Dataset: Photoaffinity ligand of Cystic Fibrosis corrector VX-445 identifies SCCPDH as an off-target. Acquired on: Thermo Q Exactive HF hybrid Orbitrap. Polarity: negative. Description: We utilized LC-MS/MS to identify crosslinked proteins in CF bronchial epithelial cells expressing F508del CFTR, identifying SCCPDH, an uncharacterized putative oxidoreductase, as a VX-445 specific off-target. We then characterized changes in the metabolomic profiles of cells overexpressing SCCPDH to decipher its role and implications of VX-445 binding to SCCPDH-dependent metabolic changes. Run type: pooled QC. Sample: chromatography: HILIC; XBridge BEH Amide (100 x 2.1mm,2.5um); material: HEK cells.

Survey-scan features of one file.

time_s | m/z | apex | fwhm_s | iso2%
323 | 843.134 | 4.7e4 | 7 | -
324 | 843.632 | 2.3e5 | 8 | -
324 | 552.762 | 1.3e5 | 5 | -
324 | 636.724 | 1.1e5 | 5 | -
324 | 1010.556 | 7.1e4 | 8 | -
324 | 929.095 | 6.2e4 | 4 | -
324 | 1014.553 | 4.0e4 | 4 | -
324 | 172.985 | 2.6e4 | 4 | -
324 | 214.919 | 1.8e5 | 6 | -
324 | 384.840 | 9.4e4 | 5 | -
324 | 1012.056 | 5.7e4 | 3 | -
324 | 297.885 | 1.5e5 | 5 | -
324 | 928.593 | 1.4e5 | 8 | -
324 | 845.133 | 5.2e4 | 4 | -
324 | 551.768 | 4.9e4 | 5 | -
324 | 887.114 | 4.7e4 | 6 | -
324 | 213.924 | 3.7e4 | 6 | -
324 | 131.960 | 3.4e4 | 6 | -
324 | 761.171 | 2.7e4 | 7 | -
324 | 844.134 | 5.8e4 | 7 | -
324 | 675.708 | 5.1e4 | 6 | -
325 | 970.573 | 2.3e5 | 8 | -
325 | 759.670 | 1.8e5 | 8 | -
325 | 926.594 | 1.2e5 | 8 | -
325 | 1014.054 | 3.7e4 | 1 | -
325 | 927.594 | 1.9e5 | 8 | -
325 | 928.095 | 5.4e4 | 6 | -
325 | 1011.555 | 1.2e5 | 7 | -
325 | 886.115 | 6.9e4 | 7 | -
325 | 885.115 | 4.3e4 | 3 | -
325 | 972.075 | 3.5e4 | 3 | -
325 | 969.076 | 3.2e4 | 9 | -
325 | 846.132 | 2.7e4 | 5 | -
325 | 973.573 | 2.6e4 | 4 | -
326 | 803.152 | 4.9e4 | 5 | -
326 | 1011.057 | 2.7e4 | 6 | -
326 | 759.173 | 3.3e4 | 4 | -
327 | 793.665 | 2.7e4 | 7 | -
328 | 112.985 | 1.9e5 | 8 | -
328 | 835.646 | 3.3e4 | 4 | -
